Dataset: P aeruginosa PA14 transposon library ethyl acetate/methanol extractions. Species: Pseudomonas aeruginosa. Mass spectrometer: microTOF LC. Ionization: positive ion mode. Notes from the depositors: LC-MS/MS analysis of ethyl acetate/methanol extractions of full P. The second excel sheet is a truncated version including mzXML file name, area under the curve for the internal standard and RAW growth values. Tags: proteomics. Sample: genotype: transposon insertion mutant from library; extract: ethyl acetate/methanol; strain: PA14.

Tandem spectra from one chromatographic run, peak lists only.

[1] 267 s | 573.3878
MZ: [83.0829, 159.0679, 162.0561, 163.0556, 228.0357, 264.0536, 272.2097, 284.2043, 286.1812, 286.9929, 287.1849, 287.2772, 288.1968, 289.2032]
rel: [3, 4, 3, 3, 4, 2, 4, 5, 100, 3, 24, 3, 100, 18]

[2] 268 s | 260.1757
MZ: [118.0657, 131.0649, 146.0591, 147.0669, 159.0675, 174.0525, 175.0631, 176.0667, 186.0558, 188.0703, 189.0764, 190.0869, 258.1556]
rel: [2, 2, 7, 17, 2, 7, 100, 6, 14, 11, 3, 3, 7]

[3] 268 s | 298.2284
MZ: [159.0664, 162.0531, 172.0754, 173.0758, 175.0587, 183.0644, 184.0731, 186.0937, 197.0835, 198.0935, 210.0867, 211.1056, 216.0971, 296.1980]
rel: [100, 11, 95, 11, 9, 8, 27, 6, 9, 10, 8, 8, 6, 32]

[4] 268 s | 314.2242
MZ: [133.9777, 147.0645, 157.0802, 159.0687, 160.0710, 162.0571, 172.0694, 173.0855, 175.0626, 184.0759, 188.0738, 210.0867, 213.0962, 296.1998]
rel: [17, 23, 16, 94, 52, 16, 22, 19, 100, 52, 22, 20, 18, 27]

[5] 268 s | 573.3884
MZ: [144.0536, 162.0574, 173.0771, 185.0849, 188.0798, 198.0870, 286.1793, 287.1910, 288.1947, 289.2039, 299.2207, 302.7663, 338.9439, 341.2360]
rel: [3, 9, 3, 3, 3, 7, 85, 23, 100, 13, 3, 3, 3, 3]

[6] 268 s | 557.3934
MZ: [172.0724, 185.0849, 202.0809, 270.1844, 271.1908, 271.9727, 272.2016, 273.2077, 284.2012, 286.1816, 287.1790, 288.1969, 289.2061, 539.9870]
rel: [4, 5, 4, 100, 26, 4, 77, 7, 12, 68, 7, 35, 8, 4]

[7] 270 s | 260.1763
MZ: [130.0677, 133.0518, 146.0611, 147.0692, 158.0570, 159.0826, 175.0642, 176.0669, 186.0567, 187.0574, 188.0710, 189.0785, 202.0859, 258.1524]
rel: [4, 8, 19, 35, 3, 4, 100, 18, 15, 3, 17, 10, 4, 11]

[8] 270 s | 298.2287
MZ: [145.0562, 158.0625, 159.0694, 160.0739, 161.0818, 172.0777, 173.0834, 184.0787, 185.0852, 186.0856, 198.0953, 210.0896, 212.1115, 296.2017]
rel: [10, 12, 100, 20, 8, 70, 10, 19, 15, 10, 20, 14, 8, 34]

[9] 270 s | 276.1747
MZ: [146.0633, 147.0721, 159.0679, 160.0732, 173.0802, 174.0815, 175.0636, 176.0684, 188.0726, 189.0793, 202.0958, 272.2053, 273.2057, 274.1849]
rel: [4, 8, 7, 10, 5, 5, 63, 5, 10, 7, 3, 3, 33, 100]

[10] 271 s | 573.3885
MZ: [70.0663, 160.0747, 171.0713, 198.1058, 216.0981, 262.1830, 270.1899, 273.2062, 274.2070, 286.1818, 287.1859, 288.1965, 299.2291, 300.1985]
rel: [5, 4, 4, 5, 6, 3, 6, 9, 5, 62, 22, 100, 4, 7]

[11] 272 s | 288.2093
MZ: [147.0691, 158.0611, 159.0688, 162.0550, 172.0757, 175.0632, 176.0694, 183.0684, 184.0765, 185.0831, 188.0714, 198.0917, 199.0972, 286.1825]
rel: [11, 14, 100, 23, 35, 66, 11, 13, 44, 19, 21, 42, 13, 92]

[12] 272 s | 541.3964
MZ: [270.1865, 271.1899, 272.2023, 273.2049]
rel: [100, 23, 73, 12]

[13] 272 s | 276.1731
MZ: [130.0676, 147.0729, 159.0690, 160.0740, 161.0736, 172.0730, 173.0794, 174.0880, 175.0642, 188.0746, 189.0717, 273.2064, 274.2004, 276.1691]
rel: [4, 3, 20, 21, 20, 8, 27, 3, 33, 11, 4, 100, 91, 4]

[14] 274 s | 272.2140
MZ: [130.0662, 145.0547, 158.0610, 159.0703, 160.0731, 168.0815, 172.0773, 173.0820, 184.0771, 185.0833, 186.0888, 187.0941, 198.0920, 270.1871]
rel: [3, 2, 3, 100, 16, 7, 54, 12, 43, 28, 12, 2, 3, 69]

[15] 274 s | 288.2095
MZ: [147.0680, 158.0613, 159.0685, 160.0720, 162.0564, 172.0762, 173.0812, 175.0633, 176.0680, 186.0891, 188.0701, 214.1250, 270.1863, 286.1825]
rel: [8, 10, 100, 7, 27, 23, 6, 55, 7, 34, 14, 6, 9, 22]

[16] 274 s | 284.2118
MZ: [146.0616, 147.0688, 159.0703, 162.0545, 172.0768, 175.0621, 176.0752, 184.0749, 186.0580, 188.0730, 198.0919, 200.0727, 212.1161, 240.1403]
rel: [12, 21, 41, 11, 16, 87, 14, 35, 100, 16, 31, 11, 12, 10]

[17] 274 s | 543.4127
MZ: [270.1865, 271.1895, 272.2018, 273.2041, 286.1758, 288.1909]
rel: [23, 5, 100, 23, 2, 2]

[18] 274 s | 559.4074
MZ: [270.1865, 271.1904, 272.2011, 273.2037, 284.2061, 286.1799, 287.1794, 288.1956, 289.1936]
rel: [31, 4, 100, 13, 2, 4, 3, 50, 4]

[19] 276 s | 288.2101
MZ: [144.0450, 146.0617, 147.0682, 158.0608, 159.0703, 160.0720, 162.0565, 172.0768, 175.0651, 176.0685, 186.0873, 188.0725, 189.0777, 286.1834]
rel: [7, 8, 12, 9, 100, 10, 27, 24, 70, 10, 29, 20, 6, 31]

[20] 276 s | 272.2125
MZ: [130.0691, 159.0691, 160.0753, 168.0825, 172.0758, 173.0831, 174.0869, 175.0640, 184.0765, 185.0847, 186.0663, 188.0764, 200.0807, 270.1852]
rel: [3, 100, 11, 4, 40, 12, 3, 5, 36, 16, 13, 3, 3, 36]

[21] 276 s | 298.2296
MZ: [158.0600, 159.0697, 160.0740, 172.0772, 173.0808, 174.0835, 176.0676, 183.0637, 184.0772, 185.0843, 186.0920, 198.0934, 210.0924, 296.2023]
rel: [8, 100, 17, 75, 14, 3, 3, 6, 9, 4, 8, 10, 7, 18]

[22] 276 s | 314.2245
MZ: [146.0617, 159.0688, 160.0766, 162.0537, 172.0786, 174.0525, 175.0609, 184.0754, 185.0828, 188.0678, 196.0760, 198.0943, 210.0918, 312.1989]
rel: [19, 89, 24, 18, 52, 34, 41, 100, 39, 26, 20, 22, 18, 25]

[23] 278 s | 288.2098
MZ: [146.0616, 147.0701, 158.0616, 159.0697, 160.0719, 162.0574, 172.0773, 174.0566, 175.0652, 176.0711, 186.0867, 188.0733, 189.0782, 286.1833]
rel: [8, 13, 9, 100, 8, 24, 20, 5, 78, 10, 27, 22, 5, 28]

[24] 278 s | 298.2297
MZ: [145.0528, 159.0705, 160.0765, 172.0773, 173.0817, 183.0697, 184.0758, 185.0845, 186.0917, 198.0934, 199.1006, 200.1089, 210.0945, 296.2019]
rel: [4, 100, 20, 84, 18, 5, 8, 9, 12, 8, 3, 3, 6, 14]

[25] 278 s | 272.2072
MZ: [133.0873, 147.0683, 156.0762, 159.0700, 160.0755, 161.0845, 172.0765, 175.0624, 176.0712, 184.0767, 185.0837, 186.0599, 188.0710, 270.1868]
rel: [4, 8, 4, 100, 23, 4, 38, 37, 7, 63, 45, 35, 20, 100]

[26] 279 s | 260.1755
MZ: [130.0606, 146.0630, 147.0694, 172.0734, 175.0661, 176.0726, 177.0672, 186.0524, 188.0733, 189.0793, 200.0931, 202.0844, 220.1935, 258.1548]
rel: [7, 13, 22, 17, 100, 28, 12, 35, 22, 26, 8, 14, 8, 14]

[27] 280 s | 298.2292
MZ: [158.0615, 159.0694, 160.0756, 172.0773, 173.0858, 175.0630, 184.0782, 185.0843, 186.0933, 198.0962, 210.0937, 212.1087, 224.1073, 296.2038]
rel: [7, 100, 9, 80, 21, 6, 10, 6, 10, 10, 9, 4, 4, 21]

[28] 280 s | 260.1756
MZ: [117.0574, 134.0523, 146.0704, 147.0708, 158.0492, 173.1201, 174.0576, 175.0628, 176.0702, 186.0554, 187.0509, 189.0875, 201.0776, 258.1517]
rel: [14, 12, 10, 36, 11, 12, 11, 100, 51, 23, 27, 11, 15, 20]

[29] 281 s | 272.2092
MZ: [146.0580, 147.0688, 158.0631, 159.0679, 160.0759, 168.0836, 172.0786, 175.0665, 184.0760, 185.0872, 186.0610, 187.0879, 188.0722, 270.1889]
rel: [13, 7, 9, 64, 8, 10, 17, 24, 65, 31, 13, 5, 5, 100]

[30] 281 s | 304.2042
MZ: [132.0452, 144.0544, 146.0640, 147.0664, 159.0681, 160.0668, 175.0650, 176.0677, 178.0505, 186.0905, 188.0732, 202.0852, 203.9256, 302.2004]
rel: [8, 7, 7, 13, 9, 7, 100, 7, 14, 10, 21, 13, 8, 18]

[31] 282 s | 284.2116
MZ: [146.0617, 147.0667, 159.0686, 172.0772, 174.0569, 175.0642, 184.0762, 186.0568, 187.0582, 188.0731, 189.0775, 198.0966, 201.0790, 202.0874]
rel: [12, 6, 8, 6, 5, 41, 7, 100, 5, 17, 4, 3, 9, 5]

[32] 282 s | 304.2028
MZ: [133.0496, 134.0595, 147.0697, 148.0519, 158.0644, 172.0766, 175.0654, 176.0652, 186.0651, 189.0785, 202.0858, 214.1163, 301.2179, 302.2098]
rel: [6, 6, 19, 6, 9, 11, 100, 11, 18, 8, 15, 7, 6, 31]

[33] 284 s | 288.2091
MZ: [146.0613, 147.0680, 159.0690, 174.0562, 175.0646, 176.0674, 186.0567, 187.0587, 188.0717, 189.0756, 200.0744, 201.0791, 202.0867, 286.1831]
rel: [10, 17, 5, 5, 100, 14, 58, 7, 36, 7, 3, 3, 6, 52]

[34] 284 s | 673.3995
MZ: [135.1165, 191.0286, 315.0994, 316.1052, 333.1205, 357.1841, 370.8521, 379.2332, 381.2607, 382.2619, 383.2645, 391.1444, 503.2481, 527.3148]
rel: [7, 13, 39, 13, 8, 10, 8, 12, 100, 7, 7, 8, 32, 28]

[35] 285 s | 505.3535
MZ: [81.0734, 95.0832, 98.0645, 111.0806, 125.1428, 135.1174, 136.1185, 153.1292, 154.1309, 171.1382, 185.1372, 191.9459, 242.1557, 300.0888]
rel: [8, 8, 7, 7, 9, 26, 8, 100, 9, 69, 10, 7, 7, 7]

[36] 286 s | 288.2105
MZ: [130.0650, 146.0616, 147.0680, 174.0562, 175.0649, 176.0679, 186.0559, 187.0604, 188.0718, 189.0777, 202.0866, 286.1839]
rel: [2, 11, 22, 3, 100, 15, 30, 5, 34, 9, 5, 39]

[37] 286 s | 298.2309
MZ: [158.0619, 159.0686, 160.0724, 172.0766, 173.0821, 184.0771, 185.0828, 186.0928, 198.0911, 199.0981, 200.1067, 210.0922, 296.2051]
rel: [5, 100, 15, 70, 18, 8, 4, 8, 6, 2, 3, 5, 10]

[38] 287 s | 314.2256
MZ: [146.0594, 158.0614, 159.0686, 160.0744, 162.0575, 172.0766, 175.0637, 183.0689, 184.0768, 185.0826, 188.0720, 196.0771, 198.0934, 296.2045]
rel: [15, 21, 100, 20, 18, 40, 40, 14, 34, 15, 23, 11, 13, 13]

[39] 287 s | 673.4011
MZ: [85.0285, 169.0462, 172.0640, 179.1416, 211.1278, 221.1105, 295.1404, 315.1062, 357.1939, 381.2605, 382.2653, 503.2417, 527.3152, 569.3311]
rel: [14, 16, 17, 14, 20, 12, 12, 100, 59, 74, 37, 27, 47, 12]

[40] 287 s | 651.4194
MZ: [85.0285, 135.1180, 153.0547, 153.1289, 154.1339, 171.0628, 171.1386, 172.1414, 189.1492, 213.0721, 239.0892, 257.0985, 275.1114, 293.1240]
rel: [8, 23, 12, 100, 8, 4, 70, 8, 13, 4, 9, 8, 6, 6]

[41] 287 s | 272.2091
MZ: [85.0285, 128.0470, 147.0602, 159.0695, 168.0821, 172.0778, 175.0653, 184.0784, 185.0828, 186.0862, 188.0797, 196.1184, 202.0900, 270.1834]
rel: [22, 21, 28, 47, 32, 55, 55, 72, 100, 20, 21, 18, 36, 60]

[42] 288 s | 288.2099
MZ: [146.0618, 147.0685, 159.0699, 162.0567, 174.0563, 175.0648, 176.0683, 186.0570, 187.0605, 188.0722, 189.0773, 200.0743, 202.0879, 286.1859]
rel: [10, 17, 3, 2, 5, 100, 14, 50, 9, 36, 6, 3, 5, 56]

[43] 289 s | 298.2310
MZ: [146.0632, 159.0695, 160.0747, 172.0763, 173.0827, 184.0761, 185.0835, 186.0926, 198.0914, 199.0993, 200.1086, 210.0938, 211.0968, 296.2030]
rel: [7, 100, 14, 95, 18, 11, 6, 13, 13, 5, 7, 5, 6, 23]

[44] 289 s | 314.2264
MZ: [158.0608, 159.0698, 160.0746, 162.0562, 172.0767, 173.0788, 174.0566, 175.0644, 184.0765, 185.0825, 186.0906, 188.0712, 198.0918, 296.2023]
rel: [24, 100, 20, 24, 71, 15, 14, 54, 32, 14, 15, 31, 19, 18]

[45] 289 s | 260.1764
MZ: [104.0614, 119.0724, 146.0576, 147.0655, 148.0787, 159.0681, 167.9592, 175.0628, 177.0667, 186.0594, 187.0679, 188.0734, 190.0875, 212.0970]
rel: [12, 11, 9, 14, 8, 19, 10, 100, 12, 44, 13, 43, 9, 11]

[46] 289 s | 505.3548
MZ: [81.0736, 97.0637, 107.0847, 111.1190, 126.9894, 132.0815, 135.1155, 153.1303, 154.1360, 171.1393, 172.1435, 189.1484, 288.2074, 503.3734]
rel: [5, 7, 9, 11, 6, 8, 24, 100, 9, 52, 18, 7, 9, 5]

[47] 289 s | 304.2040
MZ: [104.0484, 146.0623, 147.0673, 159.0692, 162.0563, 174.0602, 175.0643, 176.0665, 186.0917, 188.0738, 199.0962, 260.1638, 301.2174, 302.2183]
rel: [11, 16, 15, 12, 15, 11, 100, 18, 10, 12, 8, 10, 9, 72]

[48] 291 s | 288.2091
MZ: [146.0617, 147.0687, 159.0687, 174.0562, 175.0638, 176.0678, 186.0564, 187.0581, 188.0714, 189.0785, 200.0726, 202.0865, 214.0857, 286.1850]
rel: [12, 16, 5, 5, 100, 10, 91, 12, 27, 10, 6, 7, 3, 94]

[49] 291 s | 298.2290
MZ: [145.0531, 159.0685, 160.0774, 172.0760, 173.0836, 183.0712, 184.0757, 185.0836, 186.0916, 196.0753, 198.0911, 210.0967, 211.0974, 296.2000]
rel: [9, 100, 13, 73, 23, 24, 46, 20, 13, 14, 16, 12, 15, 65]

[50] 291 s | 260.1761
MZ: [118.0660, 133.0576, 146.0619, 147.0686, 148.0701, 159.0681, 175.0641, 175.1638, 176.0671, 177.0667, 186.0557, 188.0715, 189.0783, 196.0744]
rel: [8, 10, 9, 31, 10, 18, 100, 8, 8, 11, 14, 41, 18, 8]

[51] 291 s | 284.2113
MZ: [146.0612, 147.0676, 159.0700, 174.0564, 175.0649, 176.0710, 184.0757, 186.0564, 187.0618, 188.0704, 199.0648, 200.0726, 201.0801, 202.0864]
rel: [10, 5, 4, 6, 24, 2, 7, 100, 4, 14, 2, 6, 4, 8]

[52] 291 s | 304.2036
MZ: [146.0624, 158.0568, 159.0686, 162.0563, 172.0730, 174.0622, 175.0636, 176.0749, 186.0885, 188.0713, 189.0778, 202.0797, 301.2316, 302.2110]
rel: [12, 10, 42, 12, 23, 13, 100, 14, 15, 37, 9, 12, 12, 49]

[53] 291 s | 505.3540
MZ: [81.0678, 83.0888, 97.0637, 107.0869, 111.1211, 123.1192, 135.1172, 153.1286, 154.1344, 171.1373, 172.1398, 227.0937, 288.1890, 384.1651]
rel: [7, 7, 6, 6, 6, 7, 65, 100, 5, 45, 12, 9, 8, 5]

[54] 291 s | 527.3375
MZ: [107.0869, 169.0513, 211.1303, 260.1781, 268.9861, 306.2263, 314.2079, 328.2699, 329.1597, 339.2176, 357.1892, 358.1973, 381.2582, 382.2747]
rel: [16, 14, 100, 23, 15, 13, 12, 12, 17, 15, 38, 11, 84, 14]

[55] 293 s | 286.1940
MZ: [146.0610, 147.0679, 174.0565, 175.0644, 176.0689, 186.0576, 187.0592, 188.0725, 189.0782, 200.0721, 201.0792, 202.0870, 214.0908]
rel: [8, 6, 5, 37, 4, 100, 11, 16, 5, 7, 6, 6, 2]

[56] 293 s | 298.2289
MZ: [159.0681, 160.0699, 168.0819, 172.0780, 173.0820, 175.0623, 184.0762, 185.0826, 186.0924, 198.0963, 199.0970, 211.0957, 212.1063, 296.2038]
rel: [100, 9, 9, 38, 19, 8, 58, 32, 14, 13, 7, 9, 6, 26]

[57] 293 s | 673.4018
MZ: [147.0685, 169.0498, 185.0105, 211.1382, 286.1875, 315.1067, 316.1089, 333.1115, 357.1872, 381.2648, 503.2467, 504.2456, 527.3203, 528.3119]
rel: [11, 28, 14, 14, 11, 77, 23, 11, 15, 100, 41, 15, 30, 15]

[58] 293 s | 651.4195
MZ: [95.0896, 97.0637, 111.0516, 129.0552, 135.1182, 153.0568, 153.1281, 154.1331, 171.0660, 171.1392, 172.1453, 239.0932, 275.1183, 293.1184]
rel: [5, 6, 8, 4, 27, 5, 93, 21, 5, 100, 14, 15, 7, 5]

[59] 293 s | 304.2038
MZ: [91.0561, 146.0653, 147.0737, 159.0688, 160.0728, 162.0611, 175.0631, 176.0589, 177.0752, 188.0734, 189.0783, 191.0554, 301.2361, 302.2167]
rel: [11, 14, 8, 32, 27, 9, 100, 12, 9, 19, 9, 8, 21, 90]

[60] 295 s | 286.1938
MZ: [146.0613, 147.0700, 174.0578, 175.0641, 176.0712, 186.0575, 187.0603, 188.0726, 189.0766, 200.0720, 201.0770, 202.0878]
rel: [6, 5, 5, 37, 3, 100, 11, 15, 4, 6, 4, 4]
